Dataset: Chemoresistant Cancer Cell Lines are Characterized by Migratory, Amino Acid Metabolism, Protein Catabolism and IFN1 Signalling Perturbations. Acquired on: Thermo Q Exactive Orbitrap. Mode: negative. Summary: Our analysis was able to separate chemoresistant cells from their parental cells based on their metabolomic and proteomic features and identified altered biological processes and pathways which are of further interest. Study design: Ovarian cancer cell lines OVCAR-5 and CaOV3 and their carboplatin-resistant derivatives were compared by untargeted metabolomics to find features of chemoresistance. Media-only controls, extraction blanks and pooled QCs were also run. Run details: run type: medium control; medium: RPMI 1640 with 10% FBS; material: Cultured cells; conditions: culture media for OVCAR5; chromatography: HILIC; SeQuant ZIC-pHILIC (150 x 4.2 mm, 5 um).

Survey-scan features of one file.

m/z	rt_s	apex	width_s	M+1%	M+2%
305.763	971	1.0e6	12	-	-
114.936	971	1.0e6	20	-	-
405.659	971	9.1e5	83	-	-
399.665	971	7.7e5	56	-	-
292.878	971	6.8e5	18	-	-
1191.740	971	6.1e5	11	-	-
96.983	971	5.0e5	8	-	-
171.066	971	4.6e5	10	-	-
256.869	972	8.5e5	16	-	-
315.731	972	3.7e5	31	-	-
902.764	973	6.7e5	12	-	-
142.975	973	3.8e5	12	-	-
514.823	974	3.7e5	5	-	-
223.810	974	3.5e5	14	-	-
403.661	974	1.7e6	115	-	-
218.828	974	7.6e5	27	-	-
90.028	974	3.1e5	20	-	-
301.767	975	7.5e5	27	-	-
284.267	975	4.2e5	20	-	-
124.905	975	4.2e5	15	-	-
215.836	975	3.0e5	15	-	-
499.045	976	1.2e6	14	-	-
630.923	977	9.1e5	10	-	-
229.791	977	6.6e5	97	-	-
728.900	977	5.9e5	11	-	-
356.843	977	5.1e5	10	-	-
597.023	977	3.7e5	10	-	-
194.981	977	3.1e5	8	-	-
401.069	978	2.4e6	16	16	-
407.657	978	3.5e5	56	-	-
694.999	978	2.6e5	9	-	-
173.009	979	8.0e5	13	-	-
924.855	979	2.4e5	8	-	-
145.014	980	5.7e5	13	-	-
222.804	980	3.2e5	12	-	-
532.946	981	1.0e6	13	-	-
120.012	981	7.7e5	13	-	-
151.984	981	4.4e5	14	-	-
826.877	981	4.4e5	17	-	-
554.928	981	3.7e5	12	-	-
101.024	981	2.6e5	18	-	-
206.836	981	2.3e5	25	-	-
398.909	981	2.1e5	6	-	-
118.951	983	9.9e5	35	-	-
358.975	983	5.9e5	13	-	-
260.998	983	5.8e5	10	-	-
456.952	983	4.1e5	10	-	-
134.846	983	3.7e5	24	-	-
178.900	983	2.9e5	24	-	-
103.003	984	6.0e5	14	-	-
247.030	984	4.8e5	12	-	-
95.980	985	2.1e5	8	-	-
176.902	985	7.7e5	17	-	-
134.876	985	6.3e5	55	-	-
145.062	985	3.5e5	26	-	-
157.123	985	3.0e5	34	-	-
96.980	986	6.9e5	6	-	-
132.878	986	4.8e5	17	-	-
292.750	986	2.4e5	32	-	-
96.982	987	6.2e5	11	-	-
134.885	987	5.7e5	5	-	-
132.885	987	4.8e5	15	-	-
189.004	987	4.1e5	14	-	-
296.745	987	2.4e5	7	-	-
132.881	988	3.5e5	24	-	-
205.822	988	1.9e5	5	-	-
134.851	989	3.6e5	8	-	-
132.854	989	2.7e5	12	-	-
234.800	989	2.1e5	9	-	-
294.083	991	2.7e5	16	-	-
232.719	991	2.3e5	10	-	-
158.944	993	2.0e5	5	-	-
230.991	994	1.1e6	13	-	-
145.060	994	2.9e5	33	-	-
232.732	994	2.3e5	12	-	-
115.003	995	1.4e6	12	-	-
232.788	995	5.8e5	164	-	-
232.910	995	4.2e5	9	-	-
163.025	995	2.6e5	23	-	-
312.700	995	2.1e5	17	-	-
134.874	995	5.9e5	50	-	-
234.780	995	3.2e5	4	-	-
230.912	996	5.1e5	10	-	-
224.801	996	4.4e5	22	-	-
219.175	997	2.9e5	32	-	-
171.066	997	2.9e5	16	-	-
222.804	997	2.8e5	50	-	-
240.753	998	4.6e5	26	-	-
826.769	998	2.4e5	6	-	-
319.699	999	2.4e5	22	-	-
145.039	1000	2.3e5	15	-	-
730.757	1000	2.2e5	17	-	-
194.938	1001	5.8e5	21	-	-
358.000	1001	4.6e5	15	-	-
260.023	1002	1.6e6	14	12	-
134.854	1002	6.4e5	71	-	-
132.857	1002	4.6e5	22	-	-
740.500	1002	2.1e5	8	-	-
303.730	1002	2.0e5	5	-	-
630.817	1003	5.7e5	26	-	-
145.055	1003	4.8e5	8	-	-
728.793	1003	4.0e5	25	-	-
632.780	1003	3.3e5	29	-	-
492.594	1003	2.2e5	10	-	-
534.804	1004	3.0e5	36	-	-
96.980	1004	2.3e5	10	-	-
352.890	1005	5.4e5	26	-	-
267.747	1005	2.0e5	7	-	-
318.724	1006	8.3e5	140	-	-
132.853	1006	3.4e5	6	-	-
95.980	1006	2.3e5	27	-	-
88.004	1006	2.1e5	15	-	-
116.894	1006	1.9e5	17	-	-
532.840	1006	5.6e5	30	-	-
134.850	1006	4.3e5	15	-	-
96.976	1007	2.2e5	27	-	-
230.789	1008	2.7e5	16	-	-
740.498	1008	2.0e5	6	-	-
232.783	1009	4.8e5	7	-	-
132.877	1009	4.4e5	14	-	-
226.799	1009	3.3e5	16	-	-
115.040	1009	3.1e5	16	-	-
193.035	1011	4.3e5	26	-	-
391.111	1011	2.5e5	20	-	-
232.732	1012	3.6e5	21	-	-
212.845	1012	2.0e5	5	-	-
215.115	1014	1.9e5	16	-	-
134.882	1015	4.7e5	5	-	-
232.802	1015	4.1e5	13	-	-
132.884	1015	3.9e5	15	-	-
134.851	1015	3.6e5	32	-	-
234.800	1015	2.9e5	21	-	-
132.854	1015	2.8e5	5	-	-
238.910	1015	2.6e5	33	-	-
230.804	1015	2.6e5	16	-	-
472.630	1015	2.0e5	16	-	-
132.848	1016	3.6e5	8	-	-
232.719	1016	3.4e5	7	-	-
234.715	1016	2.8e5	7	-	-
433.133	1016	5.3e5	14	-	-
307.151	1016	5.0e5	14	-	-
313.733	1016	3.5e5	19	-	-
652.799	1016	2.5e5	51	-	-
629.088	1016	2.0e5	9	-	-
293.135	1017	1.1e6	22	-	-
234.780	1017	3.3e5	11	-	-
132.878	1018	4.2e5	15	-	-
132.883	1018	3.7e5	14	-	-
294.842	1018	3.0e5	29	-	-
119.035	1018	2.7e5	41	-	-
291.167	1018	2.0e5	7	-	-
160.849	1018	1.9e5	23	-	-
96.980	1018	1.9e5	12	-	-
292.784	1018	1.9e5	16	-	-
134.881	1019	4.1e5	11	-	-
531.110	1019	2.3e5	16	-	-
311.735	1019	2.0e5	9	-	-
165.019	1020	4.9e5	15	-	-
232.744	1020	3.6e5	44	-	-
414.845	1021	2.2e5	10	-	-
275.088	1022	2.6e5	12	-	-
454.838	1022	2.5e5	30	-	-
208.833	1022	2.2e5	16	-	-
189.004	1023	9.9e5	12	-	-
234.786	1023	4.7e5	51	-	-
426.562	1023	2.7e5	12	-	-
292.845	1024	3.7e5	36	-	-
315.731	1024	3.0e5	37	-	-
319.699	1024	2.9e5	17	-	-
274.843	1024	2.1e5	14	-	-
554.822	1025	2.8e5	64	-	-
232.783	1026	4.5e5	15	-	-
149.009	1026	5.6e5	17	-	-
132.857	1026	4.0e5	34	-	-
132.887	1026	3.1e5	7	-	-
428.973	1026	2.5e5	13	-	-
223.775	1026	2.0e5	6	-	-
293.176	1027	4.6e5	59	-	-
230.789	1027	2.4e5	5	-	-
219.562	1028	6.9e5	15	-	-
430.971	1028	2.4e5	6	-	-
96.960	1029	2.7e5	6	-	-
276.799	1029	1.9e5	23	-	-
232.801	1030	3.1e5	16	-	-
145.062	1030	2.2e5	9	-	-
368.058	1031	8.5e5	11	-	-
538.109	1031	5.5e5	13	28	-
219.175	1031	3.1e5	33	-	-
196.950	1032	2.7e5	11	-	-
194.955	1032	2.5e5	17	-	-
440.131	1033	1.6e6	14	-	-
336.887	1033	6.6e5	38	-	-
375.009	1033	3.2e5	14	-	-
132.883	1033	2.9e5	21	-	-
217.029	1034	2.5e5	10	-	-
252.039	1034	2.2e5	22	-	-
255.913	1034	2.1e5	13	-	-
389.691	1034	1.9e5	28	-	-
174.947	1035	2.4e6	17	-	-
201.038	1035	6.2e5	13	-	-
96.960	1035	4.0e5	11	-	-
132.030	1035	3.5e5	15	-	-
139.007	1035	2.5e5	31	-	-
356.862	1035	2.0e5	30	-	-
125.024	1035	2.0e5	10	-	-
396.991	1036	8.0e5	15	-	-
263.038	1036	7.2e5	12	-	-
434.863	1036	5.1e5	61	-	-
441.135	1036	4.1e5	13	-	-
457.096	1036	2.2e5	12	-	-
410.629	1036	2.1e5	5	-	-
196.866	1037	2.1e6	58	-	-
355.010	1037	1.1e6	12	-	-
252.924	1037	7.8e5	13	-	-
215.033	1037	6.7e5	14	-	-
272.924	1037	5.8e5	16	-	-
418.973	1037	3.5e5	15	-	-
314.880	1037	3.3e5	27	-	-
599.036	1037	2.8e5	8	-	-
234.799	1037	2.3e5	18	-	-
492.594	1037	2.0e5	25	-	-
359.119	1037	8.4e5	10	-	-
161.045	1037	6.4e5	19	-	-
367.105	1037	4.9e5	9	-	-
469.195	1037	3.1e5	14	-	-
299.015	1038	1.4e6	15	-	-
549.303	1038	6.6e5	17	35	-
176.020	1038	4.0e5	10	-	-
234.913	1038	3.5e5	15	-	-
258.866	1038	2.3e5	16	-	-
372.221	1038	1.9e5	20	-	-
285.019	1039	4.7e5	12	-	-
320.997	1039	3.4e5	15	-	-
225.061	1039	2.0e5	12	-	-
273.997	1040	2.3e5	7	-	-
152.986	1041	6.1e5	12	-	-
396.069	1041	6.0e5	11	-	-
198.863	1041	4.9e5	30	-	-
134.876	1041	4.2e5	26	-	-
132.878	1041	3.3e5	14	-	-
230.790	1041	2.6e5	11	-	-
234.717	1042	2.0e5	18	-	-
232.720	1043	2.5e5	17	-	-
334.678	1043	2.0e5	5	-	-
232.783	1044	4.4e5	11	-	-
298.093	1044	3.0e5	15	-	-
494.047	1044	2.1e5	5	-	-
178.051	1045	5.9e5	13	-	-
274.843	1046	3.4e5	31	-	-
292.845	1046	2.1e5	17	-	-
205.852	1046	1.9e5	12	-	-
272.845	1047	3.9e5	36	-	-
381.699	1047	1.1e6	183	-	-
96.935	1047	7.6e5	48	-	-
389.691	1047	2.1e5	78	-	-
170.997	1049	3.2e5	34	-	-
234.737	1049	3.1e5	6	-	-
305.728	1049	2.2e5	19	-	-
379.049	1049	2.0e5	13	-	-
456.845	1050	3.5e5	41	-	-
232.795	1050	3.3e5	26	-	-
131.090	1050	2.8e5	67	-	-
285.799	1050	2.3e5	32	-	-
134.883	1052	2.8e5	14	-	-
134.857	1052	2.6e5	13	-	-
134.855	1054	3.7e5	26	-	-
232.802	1054	3.3e5	5	-	-
232.732	1054	2.9e5	34	-	-
132.884	1054	2.5e5	6	-	-
234.800	1054	2.4e5	7	-	-
132.853	1054	2.0e5	10	-	-
267.748	1054	1.9e5	13	-	-
234.780	1055	2.7e5	20	-	-
234.729	1055	2.5e5	10	-	-
238.910	1056	3.5e5	65	-	-
297.765	1057	3.5e5	13	-	-
740.500	1058	2.6e5	81	-	-
478.827	1058	2.0e5	17	-	-
190.035	1058	6.6e5	10	-	-
146.046	1058	5.9e5	11	-	-
200.986	1058	2.8e5	8	-	-
274.140	1058	2.4e5	11	-	-
196.832	1058	2.1e5	5	-	-
236.023	1062	2.6e5	9	-	-
474.628	1063	2.5e5	143	-	-
134.879	1063	2.3e5	34	-	-
302.147	1064	1.4e6	12	15	-
134.876	1065	3.4e5	12	-	-
139.040	1065	3.2e5	13	-	-
201.040	1065	2.4e5	14	-	-
358.869	1065	2.4e5	23	-	-
292.784	1065	2.1e5	69	-	-
230.790	1066	2.4e5	13	-	-
293.769	1067	2.9e5	31	-	-
209.030	1067	2.2e5	11	-	-
385.695	1068	2.0e6	194	-	-
232.783	1068	3.5e5	9	-	-
321.696	1068	5.5e5	124	-	-
234.737	1068	3.0e5	13	-	-
524.461	1068	2.9e5	11	-	-
305.728	1068	2.4e5	31	-	-
100.985	1070	1.2e6	146	-	-
260.892	1073	4.1e5	57	-	-
234.780	1073	2.2e5	7	-	-
132.850	1073	2.0e5	15	-	-
134.874	1074	2.3e5	21	-	-
222.804	1074	2.2e5	43	-	-
216.897	1074	2.1e5	9	-	-
149.009	1076	1.7e6	14	-	-
118.998	1076	1.1e6	12	-	-
232.725	1076	3.1e5	10	-	-
198.105	1076	2.9e5	14	-	-
134.847	1076	2.4e5	16	-	-
234.722	1076	2.3e5	7	-	-
232.795	1077	2.9e5	21	-	-
166.957	1078	2.2e5	20	-	-
285.799	1078	2.1e5	23	-	-
134.876	1081	3.3e5	22	-	-
232.802	1081	3.0e5	5	-	-
220.900	1081	3.0e5	37	-	-
626.355	1081	2.1e5	15	-	-
134.854	1082	3.1e5	40	-	-
132.857	1082	2.4e5	47	-	-
187.024	1083	2.5e5	14	-	-
253.958	1084	2.3e5	50	-	-
134.884	1085	3.1e5	10	-	-
256.868	1085	2.9e5	13	-	-
132.886	1085	2.5e5	13	-	-
232.726	1086	2.5e5	5	-	-
134.849	1086	2.3e5	10	-	-
338.652	1087	5.3e5	196	-	-
232.783	1087	3.4e5	18	-	-
198.884	1087	1.9e5	50	-	-
158.944	1089	6.4e5	76	-	-
434.553	1090	6.0e5	73	-	-
261.007	1090	4.6e5	17	-	-
205.035	1090	4.3e5	33	-	-
209.030	1090	2.2e5	25	-	-
432.555	1091	9.3e5	145	-	-
295.768	1091	4.1e5	178	-	-
172.958	1091	3.2e5	33	-	-
234.737	1091	3.0e5	58	-	-
232.744	1091	3.0e5	61	-	-
187.097	1091	2.4e5	53	-	-
323.694	1092	5.5e5	111	-	-
426.562	1092	2.5e5	70	-	-
472.630	1092	2.4e5	83	-	-
194.834	1092	2.1e5	36	-	-
232.803	1093	2.7e5	8	-	-
234.800	1093	2.2e5	9	-	-
267.747	1093	2.0e5	7	-	-
224.915	1094	3.5e5	55	-	-
314.695	1095	7.3e5	170	-	-
310.698	1095	4.2e5	71	-	-
94.980	1096	2.4e6	10	-	-
96.960	1096	3.2e5	8	-	-
232.725	1097	2.5e5	8	-	-
226.164	1098	3.4e5	44	-	-
436.551	1098	2.5e5	75	-	-
132.850	1098	2.2e5	10	-	-
232.795	1099	2.5e5	8	-	-
159.886	1099	5.9e5	41	-	-
251.960	1099	2.4e5	68	-	-
428.560	1101	7.6e5	81	-	-
144.975	1103	7.1e5	145	-	-
134.876	1103	2.3e5	10	-	-
196.832	1103	2.2e5	27	-	-
205.852	1103	2.1e5	19	-	-
383.697	1104	2.3e6	191	-	-
530.454	1104	2.2e6	79	-	-
336.655	1104	2.1e6	200	-	-
532.451	1104	1.8e6	78	-	-
534.449	1104	9.7e5	133	-	-
430.558	1104	9.6e5	151	-	-
387.693	1104	8.7e5	161	-	-
739.496	1104	6.1e5	186	-	-
234.786	1104	3.0e5	9	-	-
194.876	1104	2.3e5	40	-	-
175.061	1104	2.0e5	79	-	-
192.879	1105	2.4e5	57	-	-
220.790	1105	1.9e5	39	-	-
161.884	1106	3.4e5	38	-	-
88.988	1106	2.7e5	9	-	-
225.161	1107	2.1e6	306	-	-
232.732	1107	2.4e5	12	-	-
189.004	1110	2.1e5	14	-	-
124.905	1110	2.0e5	8	-	-
89.024	1111	2.2e6	5	-	-
186.965	1113	3.0e5	9	-	-
190.881	1113	2.4e5	8	-	-
232.801	1113	2.2e5	16	-	-
186.886	1114	1.4e6	10	-	-
188.884	1114	9.9e5	11	-	-
262.953	1114	3.5e5	8	-	-
628.352	1114	2.2e5	58	-	-
240.905	1114	2.1e5	6	-	-
88.988	1115	1.5e6	11	-	-
218.793	1116	1.1e6	187	-	-
541.324	1116	2.0e5	9	-	-
96.960	1117	1.1e6	6	-	-
